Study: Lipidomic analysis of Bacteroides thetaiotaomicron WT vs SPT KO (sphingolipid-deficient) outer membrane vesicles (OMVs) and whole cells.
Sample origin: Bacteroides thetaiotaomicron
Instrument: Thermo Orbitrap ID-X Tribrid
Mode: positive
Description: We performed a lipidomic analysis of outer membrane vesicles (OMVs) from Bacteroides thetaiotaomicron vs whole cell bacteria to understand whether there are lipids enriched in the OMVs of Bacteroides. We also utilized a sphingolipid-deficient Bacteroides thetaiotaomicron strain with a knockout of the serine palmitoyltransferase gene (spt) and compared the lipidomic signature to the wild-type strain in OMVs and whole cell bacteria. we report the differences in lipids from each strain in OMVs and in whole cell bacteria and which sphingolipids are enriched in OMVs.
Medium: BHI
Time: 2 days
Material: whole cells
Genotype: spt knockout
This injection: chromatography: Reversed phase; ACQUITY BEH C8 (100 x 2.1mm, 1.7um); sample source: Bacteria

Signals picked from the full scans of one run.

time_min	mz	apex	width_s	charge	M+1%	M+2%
8.34	967.758	6.8e4	7	-	-	-
8.34	716.230	5.3e4	2	1	70	-
8.34	419.352	5.0e4	4	-	-	-
8.35	597.449	3.2e5	3	1	41	10
8.35	634.481	6.2e4	3	-	-	-
8.35	609.449	1.3e5	3	1	40	-
8.35	475.415	9.0e4	4	1	36	-
8.36	702.507	3.3e5	4	1	49	12
8.36	392.881	6.5e4	9	-	-	-
8.36	426.879	6.2e4	11	-	-	-
8.36	298.894	5.6e4	9	-	-	-
8.36	432.895	4.8e4	9	-	-	-
8.37	282.905	9.8e4	11	-	-	-
8.37	358.891	6.9e4	12	-	-	-
8.37	256.906	1.1e5	9	-	-	-
8.37	364.908	8.4e4	12	-	-	-
8.37	482.883	7.9e4	9	-	-	-
8.37	428.852	7.4e4	9	-	-	-
8.37	234.950	6.7e4	9	-	-	-
8.37	420.912	5.5e4	9	-	-	-
8.37	324.952	5.4e4	8	-	-	-
8.37	536.854	5.1e4	8	-	-	-
8.37	470.840	5.1e4	7	-	-	-
8.38	282.204	1.4e5	12	-	-	-
8.38	406.896	9.7e4	9	-	-	-
8.38	318.876	9.7e4	10	-	-	-
8.38	302.938	9.0e4	9	-	-	-
8.38	414.895	8.7e4	10	-	-	-
8.38	352.925	7.1e4	10	-	-	-
8.38	284.937	5.5e4	11	-	-	-
8.39	270.921	1.2e5	9	-	-	-
8.39	468.867	1.2e5	10	-	-	-
8.39	288.922	9.4e4	9	-	-	-
8.39	442.868	7.6e4	9	-	-	-
8.39	260.959	7.1e4	10	-	-	-
8.39	460.868	5.0e4	8	-	-	-
8.39	458.348	4.9e4	11	-	-	-
8.39	457.272	1.3e5	9	-	-	-
8.39	386.864	1.1e5	10	-	-	-
8.39	859.606	9.1e4	8	1	62	-
8.39	454.851	9.0e4	9	-	-	-
8.39	334.865	4.9e4	8	-	-	-
8.40	400.879	1.6e5	10	-	-	-
8.40	338.909	1.5e5	10	-	-	-
8.40	332.892	1.3e5	10	-	-	-
8.40	324.893	1.2e5	9	-	-	-
8.40	633.507	9.2e4	3	1	38	-
8.40	612.458	8.3e4	3	1	39	-
8.40	474.884	7.8e4	8	-	-	-
8.40	224.128	5.1e4	13	-	-	-
8.40	378.924	4.9e4	11	-	-	-
8.41	606.441	2.4e5	3	1	44	-
8.41	674.428	1.1e5	3	1	38	-
8.41	346.908	6.8e4	11	-	-	-
8.41	736.399	5.2e4	3	-	-	-
8.41	742.415	5.1e4	3	-	-	-
8.41	374.880	4.9e4	7	-	-	-
8.41	688.444	5.9e4	3	-	-	-
8.41	326.269	4.9e4	4	-	-	-
8.41	750.414	4.9e4	2	-	-	-
8.42	246.944	6.8e4	14	-	-	-
8.42	350.892	5.3e4	11	-	-	-
8.43	455.313	2.1e5	9	1	32	-
8.43	458.275	5.5e4	9	-	-	-
8.43	664.624	1.0e5	4	1	38	-
8.43	469.329	6.0e4	9	-	-	-
8.44	452.870	1.3e5	10	-	-	-
8.44	454.867	1.1e5	8	-	-	-
8.45	450.873	7.9e4	10	-	-	-
8.46	609.452	9.8e4	2	-	-	-
8.46	712.489	9.1e4	3	-	-	-
8.46	1018.358	5.9e4	2	-	-	-
8.46	452.686	5.3e4	6	-	-	-
8.46	930.388	5.3e4	4	-	-	-
8.46	576.343	4.9e4	2	-	-	-
8.47	792.435	1.0e5	3	2	70	-
8.47	934.432	7.2e4	7	-	-	-
8.47	857.415	7.1e4	5	-	-	-
8.47	1137.191	6.1e4	4	-	-	-
8.47	807.449	5.5e4	6	-	-	-
8.47	1415.938	3.3e5	3	2	132	-
8.47	661.513	2.1e5	2	-	-	-
8.47	779.450	2.0e5	4	1	41	-
8.47	1418.944	2.0e5	3	2	109	-
8.47	784.944	1.9e5	3	-	-	-
8.47	1410.961	1.7e5	2	-	-	-
8.47	914.399	1.4e5	7	-	-	-
8.47	789.428	1.4e5	3	2	53	-
8.47	1453.942	1.3e5	3	-	-	-
8.47	928.415	1.3e5	5	-	-	-
8.47	768.434	1.3e5	3	2	79	-
8.47	1411.460	1.3e5	2	1	104	-
8.47	1103.198	1.2e5	3	2	87	-
8.47	956.387	1.0e5	6	-	-	-
8.47	902.416	9.8e4	6	-	-	-
8.47	950.370	9.8e4	8	1	65	-
8.47	1072.211	9.5e4	3	1	102	-
8.47	863.402	9.5e4	6	-	-	-
8.47	1454.443	8.6e4	3	-	-	-
8.47	920.416	8.1e4	9	-	-	-
8.47	826.430	7.6e4	5	-	-	-
8.47	1402.980	6.6e4	2	-	-	-
8.47	1140.171	6.2e4	2	-	-	-
8.47	810.923	5.5e4	3	-	-	-
8.48	1396.962	3.5e5	2	2	154	-
8.48	852.429	3.3e5	7	1	47	15
8.48	1374.981	3.0e5	2	2	203	-
8.48	736.560	3.0e5	3	1	38	-
8.48	1400.471	2.9e5	2	2	242	-
8.48	860.427	2.8e5	5	1	51	-
8.48	1394.456	2.7e5	2	2	178	-
8.48	1407.954	2.6e5	3	2	143	-
8.48	1356.508	2.6e5	2	-	-	-
8.48	753.457	2.5e5	3	2	93	-
8.48	1404.947	2.5e5	2	2	145	-
8.48	801.432	2.0e5	7	1	56	-
8.48	1436.933	1.7e5	2	1	69	-
8.48	1403.964	1.6e5	1	-	-	-
8.48	1437.432	1.4e5	2	1	54	-
8.48	1450.434	1.4e5	2	2	129	-
8.48	1061.221	1.4e5	3	2	151	-
8.48	1422.454	1.4e5	2	-	-	-
8.48	1433.923	1.4e5	2	2	110	-
8.48	1084.181	1.3e5	2	2	100	-
8.48	1100.189	1.3e5	2	2	167	-
8.48	1483.922	1.2e5	3	-	-	-
8.48	805.436	1.2e5	2	2	77	-
8.48	400.707	1.1e5	3	2	49	-
8.48	1039.238	1.1e5	2	2	99	-
8.48	802.930	1.1e5	2	-	-	-
8.48	1479.921	1.0e5	2	-	-	-
8.48	1384.315	1.0e5	2	-	-	-
8.48	775.442	9.1e4	3	2	82	-
8.48	1458.425	8.9e4	2	2	201	-
8.48	1126.669	8.4e4	3	2	95	-
8.48	1160.663	7.9e4	3	-	-	-
8.48	774.413	7.9e4	3	-	-	-
8.48	1462.437	7.5e4	2	-	-	-
8.48	869.419	7.4e4	7	-	-	-
8.48	275.164	6.5e4	8	-	-	-
8.48	387.707	6.1e4	5	-	-	-
8.48	1107.199	5.2e4	2	-	-	-
8.48	1152.669	5.2e4	3	-	-	-
8.48	794.459	5.1e4	4	-	-	-
8.48	1069.203	3.1e5	3	2	128	-
8.48	1388.976	2.6e5	2	2	145	-
8.48	820.413	2.3e5	5	1	47	-
8.48	1055.205	2.2e5	2	2	106	-
8.48	1050.229	2.0e5	2	2	128	-
8.48	716.956	1.9e5	3	-	-	-
8.48	377.704	1.8e5	5	2	47	-
8.48	750.448	1.7e5	3	2	103	-
8.48	888.400	1.7e5	6	1	53	-
8.48	1366.998	1.7e5	2	2	185	-
8.48	866.445	1.5e5	6	1	47	-
8.48	1341.991	1.5e5	3	1	93	-
8.48	836.421	1.4e5	3	2	67	-
8.48	652.534	1.3e5	6	-	-	-
8.48	1118.677	1.3e5	2	2	74	-
8.48	1065.711	1.3e5	2	-	-	-
8.48	791.449	1.3e5	3	2	128	-
8.48	1245.994	1.2e5	2	1	81	-
8.48	787.450	1.2e5	4	2	69	-
8.48	1370.021	1.1e5	2	-	-	-
8.48	358.731	1.1e5	2	-	-	-
8.48	711.972	1.1e5	3	2	81	-
8.48	760.464	1.1e5	3	2	82	-
8.48	1121.182	1.0e5	2	2	131	-
8.48	1109.186	9.9e4	3	2	95	-
8.48	775.491	9.2e4	3	-	-	-
8.48	964.386	9.1e4	6	-	-	-
8.48	1455.419	8.3e4	2	2	186	-
8.48	771.443	8.2e4	3	-	-	-
8.48	809.937	7.6e4	3	-	-	-
8.48	1031.749	7.2e4	2	2	185	-
8.48	1028.246	7.2e4	2	-	-	-
8.48	766.560	6.4e4	3	-	-	-
8.48	834.428	6.3e4	5	-	-	-
8.48	752.431	6.1e4	5	-	-	-
8.48	246.206	6.0e4	5	-	-	-
8.48	1476.914	5.9e4	2	-	-	-
8.48	424.363	5.9e4	8	-	-	-
8.49	692.997	2.3e5	2	-	-	-
8.49	556.494	1.8e5	4	1	50	-
8.49	790.459	1.7e5	5	-	-	-
8.49	1072.713	1.2e5	3	-	-	-
8.49	1042.737	1.1e5	2	2	123	-
8.49	1053.729	1.1e5	2	2	76	-
8.49	1142.677	1.0e5	3	-	-	-
8.49	1087.190	9.8e4	3	2	115	-
8.49	703.988	9.6e4	5	2	96	-
8.49	1453.442	8.4e4	3	-	-	-
8.49	682.634	7.9e4	2	-	-	-
8.49	1384.989	7.8e4	2	-	-	-
8.49	732.966	7.4e4	4	-	-	-
8.49	757.957	7.4e4	2	-	-	-
8.49	857.917	6.5e4	4	-	-	-
8.49	823.421	6.5e4	4	-	-	-
8.49	752.604	6.3e4	3	-	-	-
8.49	830.429	6.3e4	3	-	-	-
8.49	1155.679	5.4e4	3	-	-	-
8.50	1226.949	9.6e4	2	-	-	-
8.50	582.510	8.9e4	3	-	-	-
8.50	459.694	5.8e4	3	-	-	-
8.50	686.473	5.5e4	2	-	-	-
8.51	970.404	6.4e4	3	-	-	-
8.51	915.403	5.8e4	7	-	-	-
8.51	864.425	5.5e4	6	-	-	-
8.52	734.534	6.5e4	3	-	-	-
8.52	847.531	1.4e5	3	1	45	-
8.53	1061.894	1.6e5	5	1	90	34
8.53	931.483	5.2e4	2	-	-	-
8.54	825.549	3.2e5	3	1	52	19
8.54	752.523	1.7e5	3	1	45	-
8.54	863.496	9.6e4	4	1	51	-
8.54	327.289	6.5e4	5	-	-	-
8.54	969.764	2.5e5	6	-	-	-
8.54	775.476	2.2e5	3	-	-	-
8.54	713.506	1.8e5	3	1	47	-
8.54	490.426	1.6e5	3	1	46	-
8.54	837.447	1.2e5	3	1	47	-
8.54	843.463	9.7e4	3	1	47	-
8.54	851.462	8.1e4	3	1	39	-
8.54	789.492	7.7e4	4	-	-	-
8.54	621.961	7.5e4	3	2	74	-
8.54	586.524	7.2e4	4	-	-	-
8.54	792.466	5.6e4	5	-	-	-
8.55	651.531	3.2e5	3	-	-	-
8.55	473.399	2.4e5	3	1	31	-
8.55	1091.883	1.7e5	3	1	49	28
8.55	981.773	1.0e5	6	-	-	-
8.56	611.420	2.9e5	3	1	34	10
8.56	625.435	1.9e5	3	1	33	-
8.56	617.437	1.3e5	3	1	26	-
8.56	962.803	1.0e5	3	1	68	-
8.56	558.509	9.8e4	3	1	43	-
8.56	693.423	9.8e4	3	1	48	-
8.56	755.394	5.8e4	3	-	-	-
8.56	747.395	5.8e4	4	-	-	-
8.56	634.427	5.2e4	4	-	-	-
8.56	879.434	5.0e4	3	-	-	-
8.56	585.520	2.0e5	5	-	-	-
8.56	679.407	1.4e5	4	1	40	-
8.56	806.570	8.1e4	3	1	78	-
8.56	1101.801	7.6e4	11	1	87	49
8.56	764.523	5.8e4	2	-	-	-
8.56	761.411	5.3e4	3	-	-	-
8.57	1087.909	2.2e5	5	1	67	27
8.57	521.457	8.8e4	3	1	40	-
8.57	982.777	6.3e4	5	1	54	-
8.57	783.366	5.5e4	5	-	-	-
8.57	550.427	5.0e4	5	-	-	-
8.59	1063.855	1.9e5	3	1	77	22
8.59	970.768	6.6e4	6	-	-	-
8.60	606.509	1.3e5	4	1	58	-
8.61	611.465	3.1e5	5	1	44	-
8.61	623.465	3.1e5	3	1	39	12
8.61	618.509	1.3e5	3	1	39	-
8.61	758.570	1.2e5	4	1	44	19
8.61	738.505	6.3e4	2	-	-	-
8.62	859.606	7.9e4	9	-	-	-
8.63	782.570	5.7e4	4	-	-	-
8.63	762.505	5.0e4	3	1	53	-
8.63	665.583	1.4e5	3	1	41	-
8.63	457.272	1.2e5	9	1	31	-
8.63	553.459	4.9e4	9	-	-	-
8.64	469.329	4.9e4	11	-	-	-
8.65	586.438	8.8e4	3	1	36	-
8.65	706.529	6.9e4	5	-	-	-
8.66	587.465	1.3e5	3	1	41	-
8.66	766.446	4.9e4	5	-	-	-
8.67	790.492	2.6e5	7	1	52	16
8.67	942.430	9.4e4	5	-	-	-
8.67	970.403	9.3e4	4	-	-	-
8.67	767.472	7.9e4	3	2	90	-
8.67	577.338	6.6e4	6	1	48	-
8.67	535.349	6.5e4	3	-	-	-
8.67	450.873	6.3e4	7	-	-	-
8.67	1046.388	5.2e4	3	-	-	-
8.67	788.589	5.1e4	4	-	-	-
8.67	1032.374	5.1e4	4	-	-	-
8.67	944.404	5.0e4	5	-	-	-
8.67	677.409	3.5e5	5	1	48	-
8.67	860.428	2.9e5	5	1	52	-
8.67	812.473	2.7e5	5	1	47	-
8.67	751.464	2.1e5	2	2	83	-
8.67	834.429	1.8e5	4	1	36	-
8.67	874.443	1.8e5	4	1	48	-
8.67	733.478	1.7e5	3	2	71	-
8.67	902.416	1.5e5	5	1	53	-
8.67	1406.021	1.3e5	2	1	126	30
8.67	880.460	1.2e5	5	1	57	-
8.67	793.465	1.1e5	4	1	42	-
8.67	928.415	1.0e5	5	1	55	-
8.67	1449.984	8.5e4	2	1	107	-
8.67	916.431	8.3e4	5	1	46	-
8.67	1079.236	8.3e4	2	-	-	-
8.67	1090.228	7.9e4	2	-	-	-
8.67	801.466	7.1e4	3	-	-	-
8.67	877.418	7.0e4	3	-	-	-
8.67	803.444	6.9e4	3	2	65	-
8.67	1068.245	6.7e4	2	2	141	-
8.67	695.365	6.6e4	4	-	-	-
8.67	798.960	6.5e4	2	-	-	-
8.67	1370.022	6.3e4	2	1	88	-
8.67	764.464	6.1e4	2	-	-	-
8.67	819.451	5.7e4	3	-	-	-
8.67	884.403	5.6e4	4	-	-	-
8.67	750.576	5.5e4	2	-	-	-
8.67	726.505	5.4e4	5	1	46	-
8.67	945.406	5.2e4	4	-	-	-
8.67	1124.723	5.1e4	2	-	-	-
8.67	805.967	5.1e4	2	-	-	-
8.67	581.391	4.9e4	3	-	-	-
8.68	866.445	2.4e5	5	1	50	17
8.68	722.488	1.9e5	2	2	91	-
8.68	740.474	1.3e5	3	2	97	-
8.68	570.386	1.3e5	7	1	40	-
8.68	815.448	1.3e5	5	1	42	-
8.68	804.474	1.1e5	5	1	32	-
8.68	384.712	1.1e5	3	2	49	-
8.68	672.454	9.4e4	13	-	-	-
8.68	934.432	8.9e4	5	-	-	-
8.68	1057.254	7.7e4	2	2	131	-
8.68	1428.002	6.7e4	2	-	-	-
8.68	1421.986	6.4e4	2	1	83	-
8.68	696.367	6.0e4	2	-	-	-
8.68	1006.374	6.0e4	3	-	-	-
8.68	871.431	5.9e4	2	-	-	-
8.68	883.435	5.8e4	5	-	-	-
8.68	806.451	5.5e4	3	2	120	-
8.69	705.526	2.2e5	5	-	-	-
8.69	576.343	1.9e5	6	-	-	-
8.69	964.386	8.3e4	5	1	52	-
8.69	407.715	5.4e4	6	-	-	-
8.69	840.446	5.4e4	3	-	-	-
8.69	1101.925	5.3e4	3	-	-	-
8.69	728.604	5.3e4	2	-	-	-
8.69	537.535	2.8e5	3	1	40	-
8.69	452.870	1.2e5	9	-	-	-
8.69	454.867	1.1e5	9	-	-	-
8.69	978.402	6.5e4	4	-	-	-
8.70	666.640	3.0e5	3	1	52	-
8.71	653.546	9.3e4	4	1	52	-
8.71	604.491	7.3e4	5	-	-	-
8.72	856.591	8.6e4	3	1	59	-
8.72	579.535	6.6e4	5	1	39	-
8.72	839.565	5.8e4	5	1	71	-
8.72	707.014	1.1e5	3	2	83	-
8.72	718.005	7.3e4	2	2	51	-
8.72	1217.885	5.6e4	2	1	84	-
8.73	665.547	2.8e5	3	1	48	-
8.73	789.492	2.6e5	3	-	-	-
8.73	1375.072	1.4e5	2	1	65	35
8.73	851.462	1.3e5	3	1	48	-
8.73	865.478	8.1e4	4	1	45	-
8.73	803.508	7.5e4	4	1	62	-
8.73	806.482	5.8e4	3	-	-	-
8.74	727.521	2.2e5	3	1	45	-
8.74	857.479	1.2e5	3	1	46	-
8.74	1115.817	1.1e5	7	1	64	33
8.74	893.450	6.7e4	3	1	44	-
8.74	871.495	6.5e4	3	1	55	-
8.74	725.987	6.5e4	2	2	63	-
8.74	570.509	2.2e5	6	1	33	-
8.74	585.449	2.1e5	3	1	42	-
8.74	1115.940	1.6e5	4	1	78	30
8.74	1125.925	1.0e5	3	1	67	32
8.75	529.462	1.6e5	4	1	36	-
8.76	615.460	1.0e5	2	1	32	-
8.77	1149.961	2.3e5	3	1	70	33
8.77	850.252	1.7e5	3	1	78	62
8.77	604.530	1.5e5	3	1	45	-
8.78	984.783	6.8e4	8	-	-	-
8.78	228.933	2.6e5	20	-	-	-
8.78	639.451	2.5e5	3	1	35	-
8.78	1098.985	2.5e5	2	1	71	27
8.78	693.423	2.0e5	3	1	38	-
8.78	599.536	1.5e5	3	1	34	-
8.78	707.439	1.2e5	3	1	53	-
8.78	995.789	1.1e5	6	1	71	31
8.78	572.525	8.2e4	3	1	42	-
8.78	761.410	6.9e4	3	1	50	-
8.78	755.394	6.1e4	4	-	-	-
8.79	625.435	3.4e5	3	1	41	-
8.79	730.539	2.1e5	3	1	60	-
8.79	631.452	1.2e5	3	1	45	-
8.79	1119.914	8.7e4	3	1	74	33
8.79	797.382	7.7e4	5	1	54	-
8.79	648.442	6.9e4	3	1	36	-
8.79	811.397	6.3e4	3	1	56	-
8.79	976.818	6.3e4	3	-	-	-
8.79	769.409	5.1e4	3	1	49	-
8.79	729.394	5.1e4	3	1	60	-
8.80	653.547	7.8e4	3	1	48	-
8.80	977.821	6.4e4	3	-	-	-
8.80	286.246	9.1e4	6	-	-	-
8.80	775.426	5.0e4	5	1	60	-
8.81	754.539	2.4e5	3	1	42	12
8.82	712.573	1.4e5	3	1	56	-
